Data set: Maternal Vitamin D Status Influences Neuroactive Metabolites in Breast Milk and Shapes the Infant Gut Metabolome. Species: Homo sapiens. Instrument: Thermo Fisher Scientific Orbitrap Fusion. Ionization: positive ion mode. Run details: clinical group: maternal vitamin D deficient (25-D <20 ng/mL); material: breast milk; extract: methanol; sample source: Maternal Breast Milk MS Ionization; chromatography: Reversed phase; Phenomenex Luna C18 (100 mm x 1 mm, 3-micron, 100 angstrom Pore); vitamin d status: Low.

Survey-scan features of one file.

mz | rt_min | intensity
371.3007 | 20.40 | 6.8e4
195.1016 | 20.41 | 1.6e4
129.0546 | 20.42 | 1.1e5
244.2271 | 20.42 | 4.1e4
243.1954 | 20.42 | 1.5e4
201.9757 | 20.43 | 1.4e4
210.1853 | 20.44 | 4.4e4
516.2374 | 20.44 | 1.9e4
371.3644 | 20.45 | 1.5e4
372.3040 | 20.50 | 1.9e4
306.1897 | 20.51 | 1.6e4
126.9720 | 20.52 | 2.3e4
102.0339 | 20.56 | 2.2e4
147.0652 | 20.57 | 9.7e4
371.2630 | 20.57 | 1.7e4
112.5197 | 20.57 | 1.4e4
371.2269 | 20.60 | 1.6e4
165.9829 | 20.61 | 3.0e4
371.2924 | 20.61 | 2.0e4
129.0546 | 20.62 | 1.2e5
369.3191 | 20.65 | 1.3e4
479.2957 | 20.67 | 5.9e4
267.6099 | 20.67 | 1.3e4
170.0964 | 20.70 | 8.4e4
371.2645 | 20.70 | 2.0e4
192.1383 | 20.70 | 1.3e4
371.3445 | 20.72 | 2.0e4
526.2921 | 20.74 | 2.2e4
149.0597 | 20.75 | 1.3e4
227.2006 | 20.76 | 1.9e4
502.2923 | 20.77 | 3.6e4
112.5197 | 20.79 | 1.3e4
371.3007 | 20.81 | 8.7e4
371.3033 | 20.82 | 3.2e4
371.3678 | 20.82 | 2.1e4
372.3039 | 20.85 | 2.2e4
544.2875 | 20.85 | 1.5e4
546.4874 | 20.89 | 2.5e4
224.1182 | 20.92 | 1.8e4
190.1339 | 20.92 | 1.5e4
119.0137 | 20.92 | 1.4e4
371.2880 | 20.94 | 1.7e4
369.3191 | 20.94 | 1.2e4
112.9669 | 20.96 | 2.7e4
218.1652 | 20.96 | 1.4e4
371.3387 | 20.98 | 2.9e4
371.3488 | 20.98 | 1.3e4
189.1274 | 21.02 | 1.5e4
372.3038 | 21.03 | 1.9e4
354.2850 | 21.05 | 2.4e4
201.1274 | 21.05 | 1.5e4
526.2919 | 21.07 | 1.6e4
478.2922 | 21.08 | 8.0e4
543.2850 | 21.08 | 4.2e4
479.2956 | 21.10 | 2.3e4
371.3006 | 21.11 | 8.4e4
520.3390 | 21.12 | 2.7e4
502.2921 | 21.13 | 1.5e4
399.3578 | 21.13 | 1.3e4
371.3634 | 21.16 | 1.6e4
253.1798 | 21.16 | 4.8e4
197.1536 | 21.16 | 2.7e4
153.9934 | 21.20 | 2.4e4
297.0824 | 21.21 | 2.2e4
371.3000 | 21.21 | 6.2e4
371.3659 | 21.22 | 1.8e4
371.3443 | 21.22 | 1.6e4
299.2580 | 21.25 | 4.6e4
281.2475 | 21.26 | 2.7e4
112.5197 | 21.26 | 1.4e4
317.2685 | 21.26 | 1.3e4
371.3007 | 21.28 | 8.3e4
371.2652 | 21.29 | 1.6e4
165.9829 | 21.30 | 2.9e4
389.3453 | 21.31 | 2.9e4
176.9522 | 21.31 | 1.7e4
392.2540 | 21.33 | 3.6e4
437.2422 | 21.33 | 2.1e4
167.0128 | 21.34 | 3.0e4
441.2434 | 21.34 | 1.2e4
174.9567 | 21.34 | 5.0e4
125.9863 | 21.34 | 1.9e4
411.0514 | 21.34 | 1.7e4
315.1193 | 21.34 | 1.4e4
298.1325 | 21.34 | 1.2e4
223.9884 | 21.35 | 7.2e4
417.3765 | 21.35 | 5.0e4
480.2639 | 21.35 | 2.9e4
195.9935 | 21.35 | 2.8e4
181.9883 | 21.35 | 1.7e4
371.2843 | 21.35 | 1.2e4
440.2407 | 21.36 | 8.3e4
354.1237 | 21.36 | 2.8e4
295.2267 | 21.36 | 2.3e4
597.3859 | 21.36 | 1.5e4
437.3116 | 21.37 | 1.5e4
326.1287 | 21.37 | 1.4e4
309.1259 | 21.38 | 2.1e4
285.1021 | 21.38 | 5.3e4
314.1003 | 21.38 | 3.8e4
388.3419 | 21.39 | 1.2e5
371.2273 | 21.40 | 1.7e4
176.9539 | 21.40 | 1.4e4
167.9986 | 21.41 | 1.9e4
371.3992 | 21.44 | 1.2e4
371.2627 | 21.47 | 1.5e4
219.1955 | 21.47 | 5.3e4
147.0652 | 21.48 | 1.0e5
454.2923 | 21.49 | 4.2e4
371.2965 | 21.49 | 4.2e4
200.2009 | 21.51 | 2.7e4
371.3005 | 21.52 | 9.8e4
182.9618 | 21.52 | 1.5e4
251.1278 | 21.53 | 1.7e4
286.9307 | 21.53 | 1.7e4
195.0877 | 21.55 | 9.7e4
285.9323 | 21.56 | 2.8e4
371.3648 | 21.56 | 1.8e4
283.9353 | 21.56 | 1.3e4
496.3391 | 21.56 | 8.5e4
430.8878 | 21.56 | 2.1e4
543.9827 | 21.56 | 1.8e4
432.8849 | 21.56 | 1.5e4
177.0546 | 21.57 | 1.2e4
284.9339 | 21.58 | 2.7e4
211.1693 | 21.64 | 2.9e4
371.3006 | 21.65 | 6.5e4
371.4008 | 21.69 | 1.3e4
371.2837 | 21.70 | 1.3e4
234.1852 | 21.72 | 1.6e4
315.1954 | 21.73 | 2.5e4
236.9386 | 21.75 | 1.6e4
147.0652 | 21.75 | 1.0e5
369.3194 | 21.75 | 1.5e4
251.2005 | 21.77 | 4.0e4
300.2016 | 21.77 | 2.0e4
371.3405 | 21.77 | 2.0e4
371.3639 | 21.77 | 1.6e4
269.2111 | 21.78 | 4.5e4
516.2373 | 21.78 | 1.5e4
372.3039 | 21.79 | 1.9e4
371.2743 | 21.80 | 1.4e4
150.0267 | 21.80 | 1.3e4
371.2890 | 21.81 | 1.9e4
307.6913 | 21.81 | 1.6e4
167.0339 | 21.82 | 4.7e4
471.2456 | 21.82 | 1.6e4
187.9596 | 21.82 | 1.5e4
279.1590 | 21.83 | 1.1e5
371.3006 | 21.83 | 9.5e4
371.2647 | 21.84 | 1.8e4
372.3035 | 21.87 | 2.0e4
165.9829 | 21.88 | 3.1e4
371.3436 | 21.88 | 1.8e4
372.3036 | 21.94 | 1.7e4
454.2923 | 21.96 | 2.7e4
374.1382 | 21.98 | 1.5e4
207.1743 | 21.98 | 1.3e4
377.1464 | 21.99 | 1.5e4
304.1794 | 21.99 | 1.3e4
257.2111 | 22.00 | 4.9e4
190.0009 | 22.00 | 2.9e4
183.1744 | 22.00 | 2.0e4
191.9963 | 22.00 | 1.2e4
207.1009 | 22.01 | 8.5e4
208.0986 | 22.01 | 3.7e4
275.2216 | 22.01 | 2.7e4
184.1121 | 22.01 | 2.4e4
367.1182 | 22.01 | 1.8e4
369.1596 | 22.01 | 5.8e4
303.1815 | 22.01 | 3.6e4
177.6012 | 22.02 | 1.6e4
188.0005 | 22.02 | 1.2e4
351.2284 | 22.03 | 1.7e4
112.5197 | 22.06 | 1.3e4
496.3392 | 22.07 | 4.1e4
371.3646 | 22.07 | 1.7e4
221.1172 | 22.08 | 1.8e4
372.3038 | 22.09 | 2.1e4
371.4009 | 22.11 | 1.3e4
233.1536 | 22.12 | 7.2e4
277.1797 | 22.12 | 1.5e4
295.2267 | 22.14 | 2.0e4
372.3036 | 22.16 | 2.0e4
277.2161 | 22.16 | 1.2e4
371.3667 | 22.17 | 1.8e4
215.1430 | 22.17 | 1.5e4
321.2422 | 22.17 | 1.3e4
339.3451 | 22.18 | 4.5e4
147.0652 | 22.20 | 1.0e5
371.3006 | 22.20 | 9.9e4
480.3078 | 22.20 | 7.9e4
327.0780 | 22.20 | 3.7e4
287.2005 | 22.21 | 1.3e4
371.2281 | 22.22 | 1.9e4
402.9551 | 22.23 | 1.6e4
404.9546 | 22.23 | 1.2e4
255.6496 | 22.24 | 1.2e4
522.3546 | 22.27 | 2.5e4
371.2887 | 22.28 | 1.6e4
371.2640 | 22.28 | 2.3e4
212.0528 | 22.31 | 5.2e4
219.1743 | 22.31 | 1.5e4
434.3007 | 22.37 | 1.3e4
237.1849 | 22.38 | 1.3e4
112.5196 | 22.38 | 1.2e4
265.2162 | 22.38 | 2.5e4
190.0009 | 22.38 | 1.5e4
289.1538 | 22.39 | 3.9e4
257.2111 | 22.39 | 1.3e4
268.1753 | 22.40 | 3.5e4
211.1094 | 22.40 | 2.0e4
371.2676 | 22.40 | 1.3e4
208.0986 | 22.41 | 1.5e4
207.1009 | 22.41 | 4.6e4
372.3023 | 22.41 | 2.1e4
371.3650 | 22.41 | 2.1e4
335.2094 | 22.42 | 1.8e4
374.1382 | 22.43 | 2.4e4
312.2297 | 22.43 | 1.8e4
371.4035 | 22.45 | 1.6e4
147.0652 | 22.46 | 1.2e5
371.2636 | 22.47 | 1.9e4
371.2306 | 22.48 | 1.2e4
307.6913 | 22.51 | 2.1e4
369.3193 | 22.52 | 1.3e4
371.3004 | 22.53 | 9.6e4
544.2874 | 22.53 | 1.7e4
371.2274 | 22.55 | 1.7e4
204.1383 | 22.58 | 1.9e4
165.9829 | 22.59 | 2.9e4
371.3483 | 22.62 | 1.6e4
255.2431 | 22.62 | 1.4e4
480.3079 | 22.64 | 4.5e4
209.1536 | 22.65 | 2.2e4
246.1615 | 22.65 | 1.4e4
372.3038 | 22.70 | 2.3e4
371.3682 | 22.70 | 1.8e4
438.2974 | 22.73 | 3.8e4
271.2267 | 22.76 | 4.3e4
112.5197 | 22.76 | 1.3e4
249.1849 | 22.77 | 6.1e4
356.1366 | 22.77 | 2.0e4
365.1363 | 22.77 | 1.8e4
343.1540 | 22.77 | 1.5e4
434.3005 | 22.77 | 1.2e4
371.3629 | 22.79 | 1.4e4
371.2851 | 22.80 | 1.5e4
369.3191 | 22.82 | 1.5e4
371.2548 | 22.82 | 1.2e4
371.2664 | 22.83 | 2.5e4
257.1900 | 22.83 | 1.3e4
371.4019 | 22.86 | 1.4e4
308.2794 | 22.87 | 2.2e4
313.2350 | 22.89 | 2.8e4
165.9829 | 22.90 | 2.8e4
277.2161 | 22.90 | 2.0e4
195.0877 | 22.91 | 9.1e4
221.1172 | 22.91 | 2.2e4
371.4030 | 22.91 | 1.4e4
291.2529 | 22.92 | 2.8e4
371.2755 | 22.92 | 1.4e4
371.3406 | 22.92 | 2.1e4
294.2063 | 22.92 | 2.0e4
335.2791 | 22.92 | 1.3e4
434.2999 | 22.92 | 1.3e4
371.3006 | 22.94 | 9.8e4
277.1797 | 22.94 | 1.3e4
371.3647 | 22.94 | 2.1e4
247.2267 | 22.94 | 1.7e4
255.2318 | 22.97 | 2.7e4
203.1430 | 22.97 | 2.1e4
195.1380 | 22.97 | 1.7e4
209.0130 | 22.99 | 2.4e4
284.9107 | 23.02 | 3.5e4
112.5195 | 23.02 | 1.3e4
371.3656 | 23.03 | 2.3e4
620.4355 | 23.05 | 1.5e4
371.3524 | 23.06 | 1.3e4
434.3009 | 23.08 | 1.4e4
112.5196 | 23.08 | 1.2e4
371.2663 | 23.08 | 1.8e4
355.2246 | 23.08 | 1.7e4
543.2850 | 23.11 | 5.6e4
371.3444 | 23.11 | 1.7e4
576.4094 | 23.12 | 1.7e4
371.3006 | 23.14 | 8.9e4
253.2162 | 23.15 | 1.2e4
532.3836 | 23.18 | 1.4e4
371.3622 | 23.21 | 1.5e4
112.5197 | 23.22 | 1.4e4
371.2633 | 23.23 | 2.1e4
163.0754 | 23.24 | 5.0e4
147.0652 | 23.25 | 1.1e5
343.1540 | 23.25 | 3.3e4
434.3007 | 23.27 | 1.2e4
371.3658 | 23.28 | 2.1e4
372.3036 | 23.29 | 2.1e4
371.2277 | 23.30 | 1.7e4
356.2797 | 23.31 | 2.2e4
371.2591 | 23.31 | 1.2e4
272.2583 | 23.32 | 2.6e4
361.2353 | 23.32 | 1.9e4
383.2787 | 23.32 | 1.2e4
312.2532 | 23.32 | 1.2e4
306.1897 | 23.33 | 1.7e4
227.1278 | 23.34 | 2.3e4
371.3006 | 23.35 | 8.9e4
405.2613 | 23.35 | 1.5e4
400.3054 | 23.35 | 1.5e4
434.3006 | 23.35 | 1.3e4
371.2309 | 23.35 | 1.2e4
371.3586 | 23.35 | 1.2e4
371.2844 | 23.36 | 1.5e4
464.3130 | 23.38 | 3.9e4
295.2267 | 23.38 | 2.5e4
317.2087 | 23.38 | 1.8e4
183.1016 | 23.39 | 2.9e4
111.5220 | 23.40 | 3.4e4
371.3654 | 23.41 | 2.0e4
371.3000 | 23.42 | 7.5e4
365.1362 | 23.43 | 4.4e4
434.3005 | 23.45 | 1.3e4
165.9829 | 23.48 | 2.8e4
371.2629 | 23.48 | 2.0e4
371.3006 | 23.48 | 8.1e4
421.2322 | 23.49 | 6.1e4
147.0652 | 23.50 | 1.1e5
363.2202 | 23.54 | 1.8e4
434.3008 | 23.54 | 1.6e4
422.2356 | 23.54 | 1.4e4
371.3005 | 23.55 | 7.9e4
444.3080 | 23.55 | 2.6e4
467.2876 | 23.55 | 1.4e4
472.3393 | 23.55 | 1.4e4
256.1456 | 23.56 | 1.9e4
457.3032 | 23.56 | 1.4e4
113.0168 | 23.57 | 2.3e4
371.3660 | 23.60 | 2.0e4
371.4002 | 23.61 | 1.4e4
255.1479 | 23.63 | 3.9e4
371.2805 | 23.63 | 1.7e4
277.6902 | 23.63 | 1.2e4
371.2593 | 23.63 | 1.2e4
273.1849 | 23.65 | 2.3e4
371.2851 | 23.69 | 1.3e4
372.3038 | 23.71 | 2.3e4
112.5197 | 23.72 | 1.3e4
434.3009 | 23.73 | 1.6e4
371.4036 | 23.75 | 1.5e4
351.0994 | 23.75 | 1.3e4
335.1252 | 23.76 | 1.7e4
371.3006 | 23.77 | 1.1e5
328.7011 | 23.77 | 1.2e4
147.0652 | 23.80 | 1.2e5
305.6914 | 23.83 | 1.2e4
112.5197 | 23.84 | 1.2e4
327.7032 | 23.85 | 2.4e4
369.3193 | 23.86 | 1.5e4
307.6914 | 23.87 | 2.8e4
372.3035 | 23.87 | 2.3e4
269.2474 | 23.87 | 1.4e4
371.4015 | 23.91 | 1.5e4
286.9062 | 23.91 | 1.3e4
207.0175 | 23.91 | 5.3e4
371.3015 | 23.92 | 8.1e4
434.3010 | 23.93 | 2.1e4
371.3630 | 23.93 | 1.8e4
165.9910 | 23.94 | 4.3e4
319.2243 | 23.94 | 1.8e4
308.6890 | 23.94 | 1.5e4
353.1620 | 23.94 | 1.4e4
526.3943 | 23.94 | 1.4e4
218.1113 | 23.95 | 1.3e4
371.3328 | 23.97 | 5.2e4
165.9829 | 23.97 | 2.5e4
379.2381 | 24.00 | 2.2e4
487.3236 | 24.00 | 1.3e4
482.3682 | 24.01 | 1.2e4
307.1899 | 24.05 | 8.0e4
308.1877 | 24.05 | 3.5e4
274.1882 | 24.05 | 2.2e4
371.2285 | 24.06 | 1.9e4
273.1848 | 24.07 | 9.1e4
434.3007 | 24.08 | 1.8e4
372.3036 | 24.09 | 2.1e4
443.2975 | 24.09 | 1.5e4
371.2929 | 24.11 | 2.2e4
379.7390 | 24.11 | 1.3e4
361.2223 | 24.12 | 3.7e4
371.3658 | 24.14 | 2.1e4
371.3445 | 24.14 | 1.8e4
112.5197 | 24.14 | 1.3e4
369.3194 | 24.15 | 1.8e4
371.2670 | 24.16 | 1.7e4
303.1805 | 24.16 | 2.0e4
458.3915 | 24.16 | 1.9e4
371.3986 | 24.16 | 1.2e4
371.3289 | 24.17 | 9.8e4
383.2037 | 24.17 | 4.0e4
